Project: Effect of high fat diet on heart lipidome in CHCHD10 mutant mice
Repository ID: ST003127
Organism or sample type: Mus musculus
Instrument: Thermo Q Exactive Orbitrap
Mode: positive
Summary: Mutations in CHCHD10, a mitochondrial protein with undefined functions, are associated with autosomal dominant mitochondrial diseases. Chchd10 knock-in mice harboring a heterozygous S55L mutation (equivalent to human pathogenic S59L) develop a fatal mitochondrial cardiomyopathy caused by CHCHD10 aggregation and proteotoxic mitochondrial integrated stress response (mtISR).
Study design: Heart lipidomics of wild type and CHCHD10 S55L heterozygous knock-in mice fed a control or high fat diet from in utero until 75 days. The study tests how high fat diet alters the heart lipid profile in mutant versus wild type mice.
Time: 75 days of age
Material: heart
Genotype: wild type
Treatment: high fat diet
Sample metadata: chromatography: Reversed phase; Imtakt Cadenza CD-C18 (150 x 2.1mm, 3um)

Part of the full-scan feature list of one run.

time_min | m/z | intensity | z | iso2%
24.28 | 794.567 | 1.5e6 | - | -
24.30 | 964.830 | 4.1e6 | - | -
24.30 | 922.733 | 2.7e6 | - | -
24.32 | 810.600 | 5.1e6 | 1 | -
24.32 | 786.599 | 3.5e6 | - | -
24.32 | 792.553 | 2.9e6 | 1 | -
24.32 | 760.584 | 2.3e6 | 1 | -
24.32 | 836.613 | 2.1e6 | - | -
24.32 | 834.598 | 1.9e6 | - | -
24.34 | 627.534 | 1.9e6 | - | -
24.34 | 606.654 | 1.4e6 | 1 | -
24.34 | 971.745 | 1.1e6 | - | -
24.36 | 1029.864 | 2.4e6 | - | -
24.36 | 947.744 | 2.3e6 | - | -
24.36 | 814.664 | 1.0e6 | - | -
24.38 | 1036.923 | 6.0e6 | 1 | -
24.38 | 1011.913 | 5.9e6 | - | -
24.38 | 1022.908 | 4.4e6 | 1 | 33
24.38 | 856.774 | 2.4e6 | - | -
24.38 | 973.759 | 2.0e6 | - | -
24.38 | 1021.897 | 1.4e6 | - | -
24.38 | 991.849 | 1.2e6 | - | -
24.38 | 1007.878 | 1.2e6 | - | -
24.38 | 972.799 | 1.2e6 | 1 | -
24.38 | 649.518 | 7.9e5 | - | -
24.38 | 653.549 | 6.6e5 | - | -
24.40 | 983.801 | 2.5e6 | 1 | -
24.40 | 894.757 | 1.6e6 | - | -
24.40 | 1063.944 | 1.3e6 | - | -
24.42 | 906.791 | 7.1e6 | 1 | -
24.42 | 919.769 | 1.1e6 | - | -
24.44 | 880.775 | 3.4e6 | - | -
24.44 | 1030.875 | 2.7e6 | 1 | 44
24.44 | 965.833 | 2.6e6 | - | -
24.44 | 662.948 | 7.8e5 | - | -
24.44 | 369.351 | 7.6e5 | - | -
24.44 | 625.519 | 7.5e5 | - | -
24.46 | 966.846 | 4.4e6 | - | -
24.48 | 949.758 | 1.6e6 | - | -
24.50 | 629.549 | 3.1e6 | 1 | -
24.52 | 903.725 | 6.3e6 | - | -
24.54 | 903.912 | 5.4e6 | - | -
24.54 | 919.849 | 4.9e6 | - | -
24.54 | 923.744 | 4.8e6 | 1 | 36
24.54 | 967.847 | 3.4e6 | - | -
24.54 | 897.730 | 2.8e6 | 1 | -
24.56 | 551.503 | 4.9e6 | 1 | -
24.56 | 855.739 | 4.7e6 | 1 | -
24.56 | 903.746 | 4.6e6 | - | -
24.56 | 885.791 | 3.9e6 | - | -
24.56 | 886.794 | 3.8e6 | - | -
24.56 | 961.847 | 1.0e6 | - | -
24.58 | 908.862 | 2.3e6 | - | -
24.58 | 894.845 | 1.9e6 | - | -
24.58 | 813.657 | 1.9e6 | - | -
24.60 | 575.503 | 2.1e6 | 1 | -
24.60 | 810.599 | 1.2e6 | - | -
24.60 | 795.627 | 1.1e6 | - | -
24.62 | 960.840 | 1.8e6 | - | -
24.62 | 949.759 | 1.2e6 | - | -
24.64 | 983.802 | 7.9e5 | 1 | -
24.66 | 934.787 | 2.7e6 | - | -
24.66 | 1038.939 | 2.0e6 | 1 | -
24.66 | 388.342 | 8.6e5 | - | -
24.66 | 829.728 | 4.8e5 | - | -
24.68 | 893.792 | 1.4e6 | 1 | -
24.68 | 977.832 | 1.4e6 | - | -
24.68 | 372.319 | 1.3e6 | - | -
24.68 | 1011.912 | 7.5e5 | - | -
24.68 | 913.760 | 5.5e5 | - | -
24.70 | 1024.925 | 1.5e6 | 1 | -
24.70 | 867.775 | 1.1e6 | 1 | -
24.70 | 974.818 | 8.0e5 | - | -
24.70 | 922.822 | 4.2e5 | - | -
24.72 | 858.790 | 4.7e6 | 1 | -
24.72 | 985.819 | 2.1e6 | 1 | -
24.72 | 992.861 | 1.9e6 | 1 | -
24.72 | 915.775 | 1.5e6 | - | -
24.72 | 975.775 | 1.1e6 | 1 | -
24.72 | 831.803 | 9.0e5 | - | -
24.72 | 889.760 | 8.4e5 | - | -
24.72 | 1065.960 | 8.0e5 | - | -
24.72 | 760.583 | 7.8e5 | - | -
24.72 | 811.604 | 7.2e5 | - | -
24.72 | 1011.834 | 7.1e5 | - | -
24.72 | 1064.956 | 7.0e5 | - | -
24.72 | 1088.899 | 4.7e5 | - | -
24.72 | 788.615 | 4.3e5 | - | -
24.74 | 838.784 | 5.4e6 | 1 | 17
24.74 | 959.802 | 4.9e6 | 1 | -
24.74 | 371.315 | 4.3e6 | - | -
24.74 | 968.860 | 3.5e6 | - | -
24.74 | 1032.892 | 1.9e6 | 1 | -
24.74 | 832.774 | 1.8e6 | 1 | -
24.74 | 921.785 | 1.7e6 | - | -
24.74 | 895.770 | 1.7e6 | - | -
24.74 | 792.553 | 1.1e6 | - | -
24.74 | 947.799 | 9.9e5 | - | -
24.74 | 906.759 | 8.5e5 | - | -
24.74 | 820.738 | 8.4e5 | 1 | -
24.74 | 786.600 | 7.8e5 | - | -
24.74 | 1050.940 | 7.5e5 | - | -
24.74 | 870.756 | 7.2e5 | 1 | -
24.74 | 946.785 | 6.7e5 | - | -
24.74 | 1035.910 | 6.0e5 | - | -
24.74 | 869.756 | 5.9e5 | - | -
24.74 | 796.631 | 5.4e5 | - | -
24.74 | 880.718 | 5.2e5 | - | -
24.74 | 802.763 | 4.0e5 | - | -
24.74 | 844.738 | 3.7e5 | - | -
24.76 | 1058.908 | 4.3e5 | - | -
24.76 | 923.826 | 3.9e5 | - | -
24.78 | 695.572 | 1.0e6 | - | -
24.78 | 879.742 | 1.0e6 | - | -
24.78 | 891.780 | 8.1e5 | 1 | -
24.78 | 814.665 | 7.0e5 | - | -
24.78 | 535.508 | 6.2e5 | - | -
24.78 | 653.549 | 5.7e5 | - | -
24.78 | 939.774 | 5.1e5 | - | -
24.78 | 750.557 | 4.9e5 | - | -
24.80 | 808.774 | 1.7e6 | 1 | -
24.80 | 589.555 | 1.3e6 | 1 | -
24.80 | 587.540 | 1.2e6 | 1 | -
24.80 | 843.778 | 9.9e5 | - | -
24.80 | 865.762 | 9.9e5 | 1 | -
24.80 | 869.795 | 7.4e5 | - | -
24.80 | 717.636 | 5.4e5 | - | -
24.82 | 834.789 | 5.7e6 | 1 | 24
24.82 | 631.565 | 2.9e6 | 1 | -
24.82 | 969.865 | 2.7e6 | - | -
24.82 | 563.539 | 2.1e6 | 1 | -
24.82 | 989.871 | 1.4e6 | - | -
24.82 | 561.524 | 1.3e6 | - | -
24.82 | 391.284 | 7.8e5 | - | -
24.82 | 977.786 | 6.3e5 | - | -
24.82 | 1020.891 | 5.7e5 | - | -
24.82 | 944.903 | 5.2e5 | - | -
24.84 | 961.818 | 3.3e6 | 1 | -
24.84 | 673.591 | 1.3e6 | 1 | -
24.84 | 537.524 | 1.2e6 | 1 | -
24.84 | 890.852 | 8.9e5 | - | -
24.84 | 782.757 | 3.7e5 | - | -
24.86 | 1014.940 | 7.2e6 | 1 | 27
24.86 | 1000.925 | 5.7e6 | 1 | -
24.86 | 1040.958 | 1.9e6 | 1 | -
24.86 | 994.874 | 1.9e6 | 1 | -
24.86 | 951.776 | 1.9e6 | 1 | 37
24.86 | 1026.937 | 1.6e6 | 1 | -
24.86 | 793.557 | 6.9e5 | - | -
24.88 | 925.760 | 3.4e6 | 1 | 37
24.88 | 834.754 | 3.5e5 | - | -
24.90 | 948.892 | 5.8e6 | 1 | 26
24.90 | 579.535 | 3.5e6 | - | -
24.90 | 899.744 | 1.6e6 | 1 | -
24.90 | 905.910 | 1.6e6 | - | -
24.90 | 629.550 | 9.8e5 | - | -
24.90 | 923.882 | 8.9e5 | - | -
24.90 | 1042.910 | 7.2e5 | - | -
24.90 | 916.869 | 5.9e5 | - | -
24.92 | 962.853 | 3.5e6 | 1 | -
24.92 | 879.747 | 1.1e6 | - | -
24.92 | 994.763 | 8.4e5 | 1 | -
24.94 | 921.865 | 1.8e6 | - | -
24.94 | 941.792 | 8.1e5 | 1 | -
24.96 | 580.538 | 1.7e6 | - | -
24.96 | 1015.888 | 5.7e5 | - | -
24.98 | 883.772 | 7.2e6 | 1 | 22
24.98 | 857.756 | 1.9e6 | 1 | 14
24.98 | 532.411 | 7.4e5 | - | -
24.98 | 816.780 | 6.0e5 | - | -
25.00 | 922.877 | 1.2e6 | - | -
25.00 | 921.822 | 6.7e5 | - | -
25.00 | 848.805 | 5.7e5 | 1 | -
25.00 | 627.534 | 4.7e5 | - | -
25.02 | 970.878 | 5.3e6 | 1 | -
25.02 | 1034.908 | 2.4e6 | 1 | -
25.02 | 891.777 | 7.4e5 | 1 | -
25.02 | 814.666 | 5.7e5 | - | -
25.02 | 823.757 | 4.8e5 | - | -
25.02 | 1022.951 | 4.7e5 | - | -
25.02 | 1017.939 | 4.5e5 | - | -
25.02 | 986.822 | 3.6e5 | - | -
25.02 | 695.574 | 3.4e5 | - | -
25.04 | 943.807 | 1.6e6 | 1 | -
25.04 | 962.818 | 7.8e5 | - | -
25.04 | 922.829 | 7.4e5 | - | -
25.04 | 975.832 | 6.1e5 | - | -
25.04 | 338.341 | 5.9e5 | 1 | -
25.04 | 1066.970 | 4.9e5 | - | -
25.04 | 977.835 | 4.5e5 | - | -
25.04 | 903.743 | 4.3e5 | - | -
25.04 | 1014.887 | 4.0e5 | - | -
25.04 | 1052.954 | 3.9e5 | - | -
25.04 | 386.378 | 3.8e5 | - | -
25.04 | 996.932 | 3.5e5 | 1 | -
25.04 | 687.547 | 3.4e5 | - | -
25.06 | 671.573 | 2.9e6 | 1 | -
25.06 | 917.792 | 2.0e6 | 1 | -
25.06 | 895.806 | 1.0e6 | 1 | -
25.06 | 765.577 | 6.8e5 | - | -
